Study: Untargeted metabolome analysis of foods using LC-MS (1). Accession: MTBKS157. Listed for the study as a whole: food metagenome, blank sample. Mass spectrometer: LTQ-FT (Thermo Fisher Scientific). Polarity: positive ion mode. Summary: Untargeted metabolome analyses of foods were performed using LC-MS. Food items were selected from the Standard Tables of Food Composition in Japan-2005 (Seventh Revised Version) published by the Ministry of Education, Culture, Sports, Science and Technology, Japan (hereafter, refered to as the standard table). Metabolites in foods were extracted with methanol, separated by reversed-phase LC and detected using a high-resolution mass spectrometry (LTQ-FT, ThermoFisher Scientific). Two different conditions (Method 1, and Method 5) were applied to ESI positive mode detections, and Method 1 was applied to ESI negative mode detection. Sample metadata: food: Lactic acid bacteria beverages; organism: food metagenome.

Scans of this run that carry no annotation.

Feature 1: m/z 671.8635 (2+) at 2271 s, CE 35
[599.316,28] [611.090,20] [612.358,23] [641.007,27] [653.328,48] [654.838,26] [658.903,43] [659.701,33] [808.166,25] [837.644,100]

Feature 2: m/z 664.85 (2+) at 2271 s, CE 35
[461.229,17] [462.225,15] [865.630,15] [866.544,22] [867.544,31] [898.583,15] [899.550,17] [986.591,14] [1180.621,31] [1181.602,100]

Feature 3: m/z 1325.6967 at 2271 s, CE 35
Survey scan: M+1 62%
[865.484,22] [897.501,69] [984.474,44] [1080.449,9] [1113.466,12] [1161.544,46] [1162.619,13] [1179.551,100] [1307.632,31] [1308.641,11]

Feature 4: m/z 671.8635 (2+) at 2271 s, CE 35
[493.715,28] [646.116,24] [647.754,23] [655.023,25] [658.682,43] [769.950,46] [771.070,24] [807.841,33] [837.590,100] [838.451,29]

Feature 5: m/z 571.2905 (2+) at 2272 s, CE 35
[244.121,17] [444.284,60] [698.451,100] [701.478,5] [734.198,4] [879.474,20] [880.594,5] [897.469,55] [898.519,19] [1009.549,20]

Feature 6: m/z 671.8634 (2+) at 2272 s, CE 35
[560.242,31] [589.092,31] [599.081,37] [651.187,27] [653.818,100] [661.577,29] [749.445,39] [753.958,27] [791.605,28] [837.480,27]

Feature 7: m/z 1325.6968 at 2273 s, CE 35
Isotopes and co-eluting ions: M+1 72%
[865.532,29] [897.552,85] [984.562,40] [1080.603,13] [1113.544,15] [1161.567,61] [1162.606,17] [1179.561,100] [1307.556,35] [1308.723,16]

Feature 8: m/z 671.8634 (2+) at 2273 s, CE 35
[564.449,43] [582.064,42] [611.369,64] [654.287,52] [663.440,68] [765.681,37] [809.226,72] [837.250,97] [838.064,100] [838.708,50]

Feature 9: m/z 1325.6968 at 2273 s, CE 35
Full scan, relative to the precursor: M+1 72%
[865.463,22] [897.537,70] [984.559,31] [1080.589,13] [1161.593,39] [1162.703,21] [1179.551,100] [1180.647,19] [1307.570,24] [1308.552,19]

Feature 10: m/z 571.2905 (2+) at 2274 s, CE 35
[244.207,13] [444.258,58] [553.220,4] [698.375,100] [734.732,3] [879.634,14] [880.440,6] [897.405,39] [898.433,15] [1009.553,16]

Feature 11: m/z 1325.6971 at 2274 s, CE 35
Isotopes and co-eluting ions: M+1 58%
[865.480,25] [897.528,78] [984.578,41] [1062.594,13] [1113.476,16] [1161.622,48] [1162.651,15] [1179.672,100] [1307.597,30] [1308.750,12]

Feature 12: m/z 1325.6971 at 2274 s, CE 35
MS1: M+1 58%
[865.459,21] [897.523,60] [984.508,36] [1080.556,11] [1113.539,13] [1161.620,45] [1162.623,14] [1179.568,100] [1307.637,23] [1308.693,9]

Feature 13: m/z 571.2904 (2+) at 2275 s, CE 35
[244.015,13] [444.269,56] [698.473,100] [701.304,4] [734.198,5] [879.423,9] [896.805,5] [897.527,49] [898.573,16] [1009.638,23]

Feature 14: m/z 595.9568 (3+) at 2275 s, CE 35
[540.539,47] [544.370,4] [546.506,5] [622.079,15] [760.761,9] [769.404,12] [770.136,10] [810.303,7] [819.201,100] [820.073,5]

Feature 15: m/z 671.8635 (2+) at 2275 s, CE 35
[591.220,19] [631.905,26] [654.677,34] [802.780,21] [808.575,44] [837.396,47] [838.033,100] [839.020,26] [886.210,55] [1029.740,18]

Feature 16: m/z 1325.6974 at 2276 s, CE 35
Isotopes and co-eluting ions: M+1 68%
[865.505,19] [897.494,62] [984.483,35] [1113.425,14] [1161.634,38] [1162.611,26] [1179.621,100] [1180.628,24] [1307.627,19] [1308.671,16]

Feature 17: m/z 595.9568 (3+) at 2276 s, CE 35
[531.189,5] [540.419,40] [544.504,3] [546.477,5] [621.997,17] [760.493,8] [769.492,14] [770.157,5] [809.940,4] [819.173,100]

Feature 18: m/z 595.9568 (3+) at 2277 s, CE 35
[540.498,94] [544.443,7] [546.544,13] [621.992,29] [760.610,13] [769.388,22] [770.038,15] [810.249,15] [818.978,100] [819.601,83]

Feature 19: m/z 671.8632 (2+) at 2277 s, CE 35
[631.750,38] [651.491,32] [661.068,28] [662.289,43] [765.150,27] [802.855,41] [808.209,37] [815.946,32] [837.730,100] [838.647,39]

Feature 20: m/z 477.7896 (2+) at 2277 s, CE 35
[355.721,7] [362.695,7] [398.357,8] [403.562,11] [412.330,100] [454.918,4] [469.003,17] [710.473,42] [711.538,3] [724.547,5]

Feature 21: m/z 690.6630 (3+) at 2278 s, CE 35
[608.844,67] [618.953,100] [630.865,31] [672.995,24] [678.915,39] [681.723,36] [796.728,32] [904.685,37] [936.815,35] [1963.157,94]

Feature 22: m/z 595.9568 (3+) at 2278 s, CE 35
[540.460,70] [544.333,3] [546.425,6] [621.953,16] [670.466,3] [760.568,13] [769.482,17] [770.159,4] [810.283,5] [819.159,100]

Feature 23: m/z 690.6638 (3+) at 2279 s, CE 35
[608.822,64] [618.774,99] [630.764,37] [673.144,28] [678.909,39] [796.682,39] [895.632,53] [936.780,25] [1951.856,100] [1985.235,72]

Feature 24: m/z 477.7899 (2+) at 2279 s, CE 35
[245.098,5] [355.743,11] [362.725,6] [398.384,13] [403.525,11] [412.308,100] [412.972,7] [468.844,13] [710.510,37] [823.569,5]

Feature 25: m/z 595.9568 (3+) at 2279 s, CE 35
[531.244,5] [540.624,49] [544.424,3] [546.467,8] [621.978,16] [760.767,10] [769.671,18] [810.273,7] [819.230,100] [820.105,5]

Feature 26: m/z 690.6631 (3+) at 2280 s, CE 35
[608.897,45] [618.941,100] [630.914,32] [679.071,46] [796.725,32] [886.733,18] [895.742,40] [936.831,21] [1929.047,27] [1984.005,18]

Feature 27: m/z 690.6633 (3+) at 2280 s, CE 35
[608.814,59] [618.859,100] [672.704,26] [678.845,56] [781.741,22] [796.684,39] [895.464,31] [936.687,23] [1935.807,36] [1972.135,99]

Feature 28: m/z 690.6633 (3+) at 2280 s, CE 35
[609.062,57] [619.095,100] [631.278,30] [679.025,52] [796.769,35] [895.781,33] [904.784,30] [936.773,22] [1939.182,26] [1996.365,33]

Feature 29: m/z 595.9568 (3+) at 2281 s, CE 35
[540.568,51] [544.508,4] [546.476,6] [621.854,13] [622.476,5] [670.561,3] [760.601,11] [769.581,26] [810.326,6] [819.089,100]

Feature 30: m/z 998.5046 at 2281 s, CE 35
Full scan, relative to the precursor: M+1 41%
[524.501,9] [570.355,61] [635.362,5] [657.375,32] [752.448,7] [786.447,6] [847.427,17] [865.513,100] [866.659,6] [980.401,12]

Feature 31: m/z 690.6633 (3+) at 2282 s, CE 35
[608.735,47] [619.043,100] [624.911,35] [678.948,58] [796.677,27] [895.687,40] [936.870,27] [1944.561,43] [1982.133,43] [1988.098,33]

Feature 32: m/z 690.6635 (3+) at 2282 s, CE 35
[608.784,65] [618.826,100] [630.901,32] [678.798,49] [796.643,48] [895.412,31] [904.411,22] [936.523,33] [1898.805,33] [1994.542,40]

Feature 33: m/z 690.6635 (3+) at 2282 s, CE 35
[608.942,39] [618.998,100] [630.756,28] [673.095,17] [679.033,53] [796.682,25] [895.518,27] [896.241,20] [936.714,23] [1970.338,28]

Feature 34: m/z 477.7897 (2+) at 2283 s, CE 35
[355.757,10] [362.849,4] [398.309,10] [403.587,16] [412.315,100] [460.114,4] [468.960,13] [710.497,39] [711.429,5] [823.642,5]

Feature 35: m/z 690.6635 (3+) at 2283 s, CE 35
[608.887,29] [609.583,15] [619.183,100] [631.130,35] [637.200,16] [679.108,50] [797.221,16] [886.641,16] [895.743,32] [1948.329,19]

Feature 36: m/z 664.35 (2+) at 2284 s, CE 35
[429.263,27] [462.230,39] [575.309,29] [752.435,39] [865.468,100] [866.468,34] [898.548,65] [985.550,31] [1179.739,35] [1180.603,79]

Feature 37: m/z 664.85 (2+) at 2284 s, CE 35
[462.248,52] [575.292,40] [752.488,31] [753.382,33] [865.483,64] [866.499,100] [898.554,47] [899.521,68] [1180.761,56] [1181.627,89]

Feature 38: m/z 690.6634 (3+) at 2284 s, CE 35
[609.005,43] [619.097,100] [630.889,29] [673.154,15] [679.014,49] [796.766,27] [895.697,30] [904.689,16] [936.794,16] [1994.302,15]

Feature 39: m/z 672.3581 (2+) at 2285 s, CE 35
[643.822,32] [654.843,38] [655.470,39] [755.304,63] [802.572,35] [808.934,80] [817.041,39] [837.816,100] [840.956,78] [886.170,37]

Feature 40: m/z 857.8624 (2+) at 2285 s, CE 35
[569.386,21] [735.146,23] [767.973,33] [792.102,33] [799.637,31] [803.881,20] [839.461,100] [898.670,31] [966.384,34] [1115.034,26]

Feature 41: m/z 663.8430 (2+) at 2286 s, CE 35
[429.229,22] [462.319,27] [575.374,21] [752.392,36] [865.502,100] [897.590,24] [898.631,47] [985.556,22] [1179.620,65] [1180.596,65]

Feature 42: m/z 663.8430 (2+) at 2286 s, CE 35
[429.203,19] [462.271,44] [575.351,26] [752.373,40] [865.491,100] [866.521,24] [898.575,60] [985.536,28] [1179.786,23] [1180.671,66]

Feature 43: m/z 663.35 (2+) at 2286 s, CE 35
[429.233,10] [461.226,22] [574.498,11] [752.398,18] [865.474,43] [897.612,27] [979.573,7] [984.660,12] [1161.566,10] [1179.589,100]

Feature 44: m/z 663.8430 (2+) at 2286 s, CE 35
[462.252,57] [575.323,47] [752.426,42] [865.525,100] [866.472,68] [898.503,64] [899.514,47] [985.558,32] [1180.584,63] [1181.579,62]

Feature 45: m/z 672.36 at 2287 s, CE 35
[563.907,21] [592.251,31] [630.959,100] [634.563,23] [639.487,58] [647.757,14] [652.353,83] [654.234,23] [655.979,36] [659.553,37]

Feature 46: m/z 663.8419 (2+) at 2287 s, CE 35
[429.265,18] [462.241,35] [575.402,22] [752.385,39] [865.509,100] [897.751,18] [898.549,47] [985.611,18] [1179.617,40] [1180.649,55]

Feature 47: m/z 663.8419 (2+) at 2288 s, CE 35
[429.184,29] [462.323,44] [575.262,34] [752.439,36] [865.519,100] [866.540,20] [898.566,68] [985.551,28] [1081.497,18] [1180.640,71]

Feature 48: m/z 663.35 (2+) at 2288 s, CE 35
[429.306,12] [461.352,19] [574.359,9] [581.181,8] [590.338,7] [752.419,11] [865.546,51] [897.605,32] [984.564,11] [1179.642,100]

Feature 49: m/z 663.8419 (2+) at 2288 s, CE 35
[462.154,72] [575.415,52] [752.385,44] [753.452,30] [865.501,100] [866.548,90] [898.518,62] [899.591,54] [1180.643,53] [1181.588,67]

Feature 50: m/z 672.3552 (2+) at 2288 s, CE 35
[592.105,51] [627.054,43] [631.459,43] [704.901,41] [796.588,45] [801.935,50] [808.591,100] [817.040,47] [837.706,88] [840.766,75]

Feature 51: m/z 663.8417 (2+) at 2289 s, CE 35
[429.311,22] [462.354,35] [575.460,29] [752.418,39] [865.439,100] [897.711,18] [898.580,55] [985.608,21] [1179.725,41] [1180.600,58]

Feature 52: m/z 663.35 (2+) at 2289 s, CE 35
[429.271,13] [461.290,18] [574.259,10] [581.390,17] [752.419,19] [865.611,49] [897.537,42] [984.493,16] [1161.743,11] [1179.585,100]

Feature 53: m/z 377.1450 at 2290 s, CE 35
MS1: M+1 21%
[243.067,100] [359.203,21]

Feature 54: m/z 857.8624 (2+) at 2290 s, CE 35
[569.304,64] [643.042,40] [644.468,62] [750.050,35] [785.252,32] [791.899,100] [821.072,52] [840.210,54] [966.423,38] [1059.313,39]

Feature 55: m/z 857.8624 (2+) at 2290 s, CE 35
[569.402,100] [656.468,36] [767.966,31] [776.964,43] [782.732,69] [791.764,64] [817.397,32] [912.178,37] [1128.280,33] [1146.411,42]

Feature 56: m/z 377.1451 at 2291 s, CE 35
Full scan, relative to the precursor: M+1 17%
[243.088,100] [359.169,23]

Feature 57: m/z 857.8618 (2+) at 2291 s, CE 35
[569.448,43] [643.351,33] [656.298,33] [749.928,43] [776.928,66] [791.844,78] [839.668,100] [840.515,37] [1041.307,41] [1059.345,51]

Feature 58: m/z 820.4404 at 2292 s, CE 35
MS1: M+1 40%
[482.348,31] [500.294,17] [566.295,15] [569.342,25] [587.437,23] [634.262,23] [679.383,28] [697.335,44] [715.377,55] [802.488,100]

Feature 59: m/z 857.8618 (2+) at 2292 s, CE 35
[569.394,100] [656.477,70] [734.805,32] [767.842,33] [776.752,63] [791.770,78] [839.860,76] [930.290,36] [1059.356,61] [1128.337,45]

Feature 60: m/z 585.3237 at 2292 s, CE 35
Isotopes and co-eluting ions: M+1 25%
[197.080,6] [328.298,47] [409.140,7] [436.463,5] [437.172,34] [454.346,6] [550.375,10] [560.919,3] [567.365,100] [568.343,14]

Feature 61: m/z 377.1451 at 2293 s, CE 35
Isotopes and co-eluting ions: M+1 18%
[243.077,100] [359.194,19]

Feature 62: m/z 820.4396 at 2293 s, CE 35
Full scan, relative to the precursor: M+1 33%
[482.264,37] [500.273,23] [566.183,17] [569.262,25] [587.384,28] [634.299,21] [679.304,26] [697.309,42] [715.532,62] [802.388,100]

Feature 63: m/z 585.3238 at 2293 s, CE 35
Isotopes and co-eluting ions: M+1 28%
[197.136,4] [328.235,39] [409.295,6] [437.216,27] [454.315,7] [550.324,7] [567.389,100] [568.314,11]

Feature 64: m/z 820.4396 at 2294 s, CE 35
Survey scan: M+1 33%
[482.230,33] [500.245,26] [587.257,28] [634.379,26] [679.382,26] [697.390,43] [715.367,67] [716.454,22] [802.463,100] [803.439,55]

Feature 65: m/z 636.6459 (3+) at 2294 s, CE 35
[263.234,16] [608.989,34] [618.980,56] [624.867,25] [627.053,19] [781.797,12] [796.725,38] [814.691,100] [823.766,50] [1909.936,12]

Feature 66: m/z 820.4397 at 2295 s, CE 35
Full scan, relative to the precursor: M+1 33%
[464.228,19] [482.242,32] [500.312,22] [569.265,19] [587.324,30] [634.397,27] [679.307,29] [697.277,41] [715.438,74] [802.380,100]

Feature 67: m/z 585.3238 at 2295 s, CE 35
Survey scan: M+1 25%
[197.081,4] [328.225,41] [409.087,8] [436.508,6] [437.144,36] [454.251,7] [550.362,7] [567.375,100] [568.345,13]

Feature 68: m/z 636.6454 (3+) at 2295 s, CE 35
[263.115,23] [609.161,35] [619.005,100] [624.990,57] [781.725,19] [796.806,63] [805.750,19] [814.445,79] [815.125,66] [823.741,72]

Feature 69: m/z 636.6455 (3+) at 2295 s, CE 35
[263.193,13] [608.878,22] [618.916,62] [624.849,31] [626.838,13] [781.673,13] [796.671,40] [805.677,19] [814.665,100] [823.686,45]

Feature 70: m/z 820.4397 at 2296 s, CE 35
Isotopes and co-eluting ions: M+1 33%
[482.240,35] [569.247,28] [587.339,29] [634.367,29] [679.273,31] [697.310,41] [698.363,24] [715.380,79] [802.414,100] [803.410,59]

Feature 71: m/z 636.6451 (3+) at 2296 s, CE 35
[263.205,16] [609.211,27] [619.002,88] [624.936,44] [627.584,8] [781.698,16] [796.767,49] [805.623,19] [814.746,100] [823.786,59]

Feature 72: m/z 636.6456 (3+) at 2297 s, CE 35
[263.145,16] [608.939,21] [618.848,69] [624.836,33] [626.991,13] [781.732,14] [796.727,45] [805.533,12] [814.673,100] [823.705,46]

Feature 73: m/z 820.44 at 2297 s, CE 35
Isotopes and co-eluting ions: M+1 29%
[482.236,36] [500.288,28] [569.174,30] [587.315,33] [679.305,34] [697.333,49] [715.357,87] [716.357,29] [802.414,100] [803.413,64]

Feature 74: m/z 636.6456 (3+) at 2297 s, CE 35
[263.177,24] [609.087,32] [619.077,100] [625.087,55] [782.247,17] [796.746,59] [805.718,18] [814.495,64] [815.221,83] [823.711,70]

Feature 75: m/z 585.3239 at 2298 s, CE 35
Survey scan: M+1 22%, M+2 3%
[328.216,42] [329.295,8] [409.093,5] [437.139,39] [438.173,8] [454.358,6] [550.109,9] [567.398,100] [568.304,55] [569.274,5]

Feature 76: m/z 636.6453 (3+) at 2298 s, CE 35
[263.220,25] [609.031,36] [619.042,100] [625.021,64] [796.469,31] [797.191,36] [805.671,22] [814.520,93] [815.244,59] [823.737,74]

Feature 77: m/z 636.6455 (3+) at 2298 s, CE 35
[263.053,22] [619.031,100] [624.874,35] [781.835,18] [796.512,26] [797.178,43] [814.429,58] [815.072,48] [815.730,32] [823.739,61]

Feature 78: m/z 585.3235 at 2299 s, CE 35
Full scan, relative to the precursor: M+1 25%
[328.234,43] [329.326,9] [409.153,6] [437.157,35] [438.205,7] [454.221,7] [550.188,9] [567.422,100] [568.365,54] [569.287,7]

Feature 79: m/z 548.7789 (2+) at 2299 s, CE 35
[342.164,9] [471.290,20] [482.806,5] [528.270,8] [569.473,13] [626.441,32] [755.363,50] [851.447,19] [946.714,5] [964.453,100]

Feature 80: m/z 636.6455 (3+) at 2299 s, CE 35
[263.183,18] [609.477,20] [619.380,100] [625.109,40] [796.906,36] [805.911,18] [814.906,77] [815.612,51] [823.912,51] [824.743,28]

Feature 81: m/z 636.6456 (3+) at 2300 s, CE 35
[263.118,19] [608.905,17] [619.053,85] [625.032,41] [796.480,23] [797.190,31] [805.807,15] [814.735,100] [815.585,27] [823.748,51]

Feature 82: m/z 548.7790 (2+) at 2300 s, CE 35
[342.174,10] [471.263,22] [482.832,5] [528.160,8] [530.404,5] [569.476,10] [626.363,32] [755.360,43] [851.418,19] [964.471,100]

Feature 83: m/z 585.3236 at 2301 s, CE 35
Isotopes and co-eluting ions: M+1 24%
[197.099,4] [328.206,40] [329.308,7] [409.088,6] [437.118,38] [438.225,11] [454.280,7] [550.189,10] [567.415,100] [568.336,50]

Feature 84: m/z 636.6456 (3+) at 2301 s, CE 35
[263.141,21] [609.299,27] [619.274,100] [625.197,52] [796.824,23] [797.633,24] [814.487,37] [815.179,95] [823.880,51] [824.791,18]

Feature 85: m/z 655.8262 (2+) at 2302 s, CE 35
[472.083,37] [524.380,100] [526.406,54] [569.488,68] [637.310,85] [742.464,70] [785.437,74] [898.505,35] [1065.611,34] [1178.565,95]

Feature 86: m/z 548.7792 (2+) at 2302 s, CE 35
[342.101,9] [471.231,21] [482.840,8] [528.318,6] [569.397,7] [626.360,39] [755.389,45] [851.455,22] [946.442,6] [964.509,100]

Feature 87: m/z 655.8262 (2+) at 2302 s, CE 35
[472.370,39] [524.270,84] [526.382,76] [569.433,100] [589.909,59] [637.311,52] [742.384,81] [785.372,79] [898.435,58] [1178.554,76]

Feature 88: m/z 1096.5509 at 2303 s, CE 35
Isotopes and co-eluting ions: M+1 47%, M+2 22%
[569.416,33] [626.362,30] [755.387,18] [833.341,12] [851.391,14] [868.456,15] [946.585,18] [964.445,100] [1078.513,14] [1079.500,24]

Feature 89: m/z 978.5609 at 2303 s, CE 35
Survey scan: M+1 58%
[440.312,7] [523.477,6] [537.475,10] [539.486,10] [622.507,7] [707.512,19] [717.466,14] [735.522,100] [832.502,6] [961.568,11]

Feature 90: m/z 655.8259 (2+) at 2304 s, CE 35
[413.293,38] [524.398,94] [526.250,61] [569.471,100] [589.847,43] [637.335,100] [742.259,85] [785.335,85] [898.500,51] [1178.662,56]

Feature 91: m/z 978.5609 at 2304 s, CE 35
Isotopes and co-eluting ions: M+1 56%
[440.279,7] [523.360,9] [537.482,7] [539.442,11] [622.533,5] [707.564,17] [717.585,10] [735.464,100] [960.778,5] [961.687,10]

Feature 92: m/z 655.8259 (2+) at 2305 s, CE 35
[524.380,98] [526.289,71] [569.361,91] [589.842,58] [637.334,61] [742.382,81] [785.314,100] [898.483,46] [1065.548,43] [1178.624,75]

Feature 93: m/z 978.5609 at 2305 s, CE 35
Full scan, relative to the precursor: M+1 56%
[440.242,11] [539.414,10] [551.480,12] [622.502,7] [707.520,12] [717.481,13] [735.500,100] [736.516,34] [865.462,11] [961.739,10]

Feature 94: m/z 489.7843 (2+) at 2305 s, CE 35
[244.092,29] [440.333,14] [539.369,24] [735.465,100] [736.553,6]

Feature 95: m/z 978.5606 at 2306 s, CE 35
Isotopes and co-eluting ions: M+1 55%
[440.353,11] [523.365,9] [537.428,10] [539.426,9] [622.539,11] [707.548,20] [717.523,17] [735.475,100] [832.584,6] [961.573,11]

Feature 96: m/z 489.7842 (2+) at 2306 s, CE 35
[244.186,30] [440.332,14] [539.364,24] [636.568,2] [735.480,100]

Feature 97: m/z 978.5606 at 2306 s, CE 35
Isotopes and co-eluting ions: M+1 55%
[440.192,9] [537.352,10] [539.350,8] [551.378,10] [707.461,15] [717.478,11] [735.457,100] [736.461,33] [865.588,10] [961.575,11]

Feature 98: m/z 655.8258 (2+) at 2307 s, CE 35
[413.305,38] [524.324,86] [526.392,46] [569.471,80] [590.157,65] [637.387,41] [742.332,70] [785.365,64] [898.575,49] [1178.540,100]

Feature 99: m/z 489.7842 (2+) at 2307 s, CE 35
[244.127,32] [245.240,3] [440.268,16] [441.289,2] [539.377,23] [540.421,5] [735.516,100] [736.551,32]

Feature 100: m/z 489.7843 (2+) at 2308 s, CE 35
[244.231,30] [440.267,15] [539.468,22] [735.519,100] [736.528,2]
